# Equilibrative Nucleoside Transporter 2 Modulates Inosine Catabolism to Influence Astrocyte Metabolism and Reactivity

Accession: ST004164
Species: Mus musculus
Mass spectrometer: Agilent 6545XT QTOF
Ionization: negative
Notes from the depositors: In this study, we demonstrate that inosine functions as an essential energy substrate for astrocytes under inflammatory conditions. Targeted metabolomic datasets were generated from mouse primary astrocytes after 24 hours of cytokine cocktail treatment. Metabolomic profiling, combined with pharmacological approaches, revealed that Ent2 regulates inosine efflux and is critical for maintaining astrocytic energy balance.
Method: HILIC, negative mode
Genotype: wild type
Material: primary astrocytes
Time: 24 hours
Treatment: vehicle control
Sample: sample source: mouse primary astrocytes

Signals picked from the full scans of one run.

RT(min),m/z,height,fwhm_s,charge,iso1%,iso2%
8.50,477.7,3.3e2,11,-,-,-
8.56,120.0,3.0e2,2,-,-,-
8.58,257.0,3.2e2,6,-,-,-
8.60,97.0,3.5e2,16,-,-,-
8.63,195.9,3.3e2,7,-,-,-
8.65,684.3,3.2e2,5,-,-,-
8.66,99.9,3.0e2,8,-,-,-
8.77,99.9,3.4e2,6,-,-,-
8.81,120.0,3.1e2,9,-,-,-
8.85,478.1,3.0e2,7,-,-,-
8.96,483.4,3.3e2,6,-,-,-
8.96,516.6,2.8e2,6,-,-,-
8.98,99.9,3.0e2,4,-,-,-
9.04,265.1,3.5e2,14,-,-,-
9.08,120.0,2.9e2,3,-,-,-
9.15,83.0,3.4e2,6,-,-,-
9.18,120.0,3.1e2,6,-,-,-
9.18,426.1,2.8e2,8,-,-,-
9.30,179.0,3.0e2,4,-,-,-
9.33,265.1,2.5e2,12,-,-,-
9.36,303.5,3.6e2,16,-,-,-
9.37,516.6,2.7e2,13,-,-,-
9.39,97.0,3.5e2,14,-,-,-
9.40,233.0,3.1e2,5,-,-,-
9.40,478.1,2.9e2,5,-,-,-
9.42,463.1,3.0e2,19,-,-,-
9.56,517.1,3.4e2,3,-,-,-
9.60,233.0,2.4e2,4,-,-,-
9.63,83.0,3.0e2,3,-,-,-
9.63,484.1,2.8e2,6,-,-,-
9.65,195.9,3.5e2,28,-,-,-
9.72,516.6,3.0e2,9,-,-,-
9.75,83.0,2.8e2,3,-,-,-
9.83,167.0,3.1e2,3,-,-,-
9.84,256.1,2.5e2,3,-,-,-
9.88,469.1,2.2e2,3,-,-,-
9.90,233.0,2.4e2,5,-,-,-
9.94,179.0,3.2e2,22,-,-,-
9.95,303.5,3.4e2,21,-,-,-
9.97,233.0,2.6e2,5,-,-,-
10.00,517.1,3.0e2,3,-,-,-
10.04,80.9,2.7e2,4,-,-,-
10.05,179.0,3.0e2,8,-,-,-
10.05,508.1,3.0e2,9,-,-,-
10.09,463.1,3.5e2,3,-,-,-
10.21,347.1,2.5e2,3,-,-,-
10.33,233.0,3.2e2,8,-,-,-
10.34,195.9,3.5e2,17,-,-,-
10.36,347.1,2.7e2,6,-,-,-
10.36,167.0,2.5e2,3,-,-,-
10.44,233.0,3.0e2,4,-,-,-
10.44,347.1,2.9e2,4,-,-,-
10.47,111.0,3.2e2,4,-,-,-
10.51,85.0,3.1e2,4,-,-,-
10.57,469.1,3.1e2,2,-,-,-
10.59,167.0,3.0e2,2,-,-,-
10.60,489.4,3.4e2,6,-,-,-
10.62,85.0,2.8e2,6,-,-,-
10.78,167.0,2.6e2,8,-,-,-
10.84,373.1,2.7e2,3,-,-,-
10.87,167.0,2.7e2,3,-,-,-
10.90,416.1,3.2e2,10,-,-,-
10.94,281.1,2.5e2,7,-,-,-
10.95,508.6,3.4e2,5,-,-,-
10.99,195.9,3.3e2,18,-,-,-
11.00,167.0,2.9e2,6,-,-,-
11.05,85.0,3.0e2,7,-,-,-
11.07,260.1,3.2e2,12,-,-,-
11.13,195.9,3.5e2,10,-,-,-
11.14,525.6,3.2e2,13,-,-,-
11.15,525.1,2.8e2,4,-,-,-
11.18,237.6,2.4e2,5,-,-,-
11.21,111.0,2.9e2,3,-,-,-
11.22,179.0,3.3e2,5,-,-,-
11.28,477.4,2.9e2,15,-,-,-
11.29,80.9,3.0e2,2,-,-,-
11.31,237.6,2.7e2,6,-,-,-
11.31,391.1,3.5e2,12,-,-,-
11.32,456.1,2.5e2,4,-,-,-
11.33,490.1,3.0e2,6,-,-,-
11.35,337.9,3.2e2,11,-,-,-
11.36,434.1,3.5e2,18,-,-,-
11.39,329.1,3.6e2,4,-,-,-
11.39,525.1,2.9e2,3,-,-,-
11.39,360.9,2.7e2,10,-,-,-
11.40,256.1,3.4e2,34,-,-,-
11.41,281.5,2.7e2,8,-,-,-
11.44,281.1,3.5e2,24,-,-,-
11.46,484.4,3.3e2,8,-,-,-
11.47,372.1,2.8e2,10,-,-,-
11.49,80.9,3.2e2,4,-,-,-
11.52,360.9,2.7e2,3,-,-,-
11.53,717.1,2.9e2,9,-,-,-
11.54,634.1,3.3e2,12,-,-,-
11.54,156.9,2.9e2,4,-,-,-
11.54,419.1,2.9e2,8,-,-,-
11.56,617.1,3.6e2,43,-,-,-
11.59,489.1,3.1e2,6,-,-,-
11.61,525.1,3.0e2,10,-,-,-
11.61,467.0,2.9e2,10,-,-,-
11.64,301.0,2.9e2,3,-,-,-
11.64,634.1,2.9e2,13,-,-,-
11.66,79.0,3.3e2,6,-,-,-
11.66,467.1,3.1e2,12,-,-,-
11.66,490.1,2.6e2,3,-,-,-
11.69,526.1,2.6e2,7,-,-,-
11.70,281.5,3.3e2,16,-,-,-
11.71,391.1,3.0e2,12,-,-,-
11.72,434.1,3.1e2,4,-,-,-
11.73,155.9,3.3e2,6,-,-,-
11.76,462.6,3.4e2,8,-,-,-
11.77,467.2,3.2e2,6,-,-,-
11.79,247.1,3.1e2,3,-,-,-
11.81,489.1,3.3e2,9,-,-,-
11.81,373.1,3.5e2,28,-,-,-
11.81,79.0,3.1e2,7,-,-,-
11.86,281.1,2.6e2,3,-,-,-
11.86,372.1,2.8e2,4,-,-,-
11.89,116.9,2.9e2,4,-,-,-
11.91,79.0,3.3e2,9,-,-,-
11.95,525.6,2.5e2,4,-,-,-
11.98,608.1,3.4e2,9,-,-,-
11.99,489.7,3.2e2,10,-,-,-
12.00,116.9,3.0e2,4,-,-,-
12.00,462.7,2.6e2,8,-,-,-
12.02,483.1,2.6e2,3,-,-,-
12.06,80.9,3.3e2,5,-,-,-
12.06,468.7,3.1e2,6,-,-,-
12.08,347.1,3.3e2,3,-,-,-
12.16,165.0,2.9e2,3,-,-,-
12.19,489.4,2.6e2,5,-,-,-
12.21,265.1,2.9e2,3,-,-,-
12.21,116.9,2.5e2,3,-,-,-
12.33,85.0,3.3e2,22,-,-,-
12.36,463.4,2.5e2,5,-,-,-
12.38,489.4,3.5e2,6,-,-,-
12.46,136.9,2.7e2,8,-,-,-
12.57,208.0,3.4e2,4,-,-,-
12.57,416.1,3.0e2,2,-,-,-
12.82,194.9,3.5e2,16,-,-,-
13.13,231.0,2.4e2,5,-,-,-
13.19,483.4,2.7e2,3,-,-,-
13.32,516.6,2.8e2,3,-,-,-
13.37,478.1,3.1e2,11,-,-,-
13.43,87.0,2.9e2,5,-,-,-
13.74,83.0,2.5e2,3,-,-,-
13.75,69.0,3.4e2,7,-,-,-
13.79,197.0,3.5e2,24,-,-,-
13.86,131.0,3.2e2,12,-,-,-
13.95,83.0,2.5e2,7,-,-,-
13.97,191.0,2.4e2,4,-,-,-
14.00,113.0,2.9e2,4,-,-,-
14.16,69.0,3.4e2,11,-,-,-
14.17,231.0,3.5e2,10,-,-,-
14.19,113.0,2.7e2,3,-,-,-
14.39,131.0,2.6e2,3,-,-,-
14.46,283.3,3.5e2,5,-,-,-
14.49,69.0,3.6e2,16,-,-,-
14.61,231.0,2.7e2,5,-,-,-
14.68,69.0,3.1e2,3,-,-,-
14.80,283.3,2.6e2,4,-,-,-
14.97,113.0,2.6e2,4,-,-,-
15.01,157.0,2.4e2,5,-,-,-
15.05,231.0,3.3e2,6,-,-,-
15.06,113.0,2.4e2,5,-,-,-
15.13,69.0,2.8e2,5,-,-,-
15.18,73.0,3.5e2,6,-,-,-
15.20,157.0,2.8e2,7,-,-,-
15.28,69.0,3.2e2,9,-,-,-
15.38,69.0,3.0e2,6,-,-,-
15.40,231.0,3.0e2,9,-,-,-
15.42,121.0,3.2e2,15,-,-,-
15.49,131.0,3.1e2,5,-,-,-
15.62,131.0,2.4e2,4,-,-,-
15.63,87.0,2.4e2,4,-,-,-
15.79,231.0,2.9e2,11,-,-,-
15.81,117.0,3.0e2,4,-,-,-
15.88,231.0,2.7e2,4,-,-,-
15.92,87.0,2.7e2,5,-,-,-
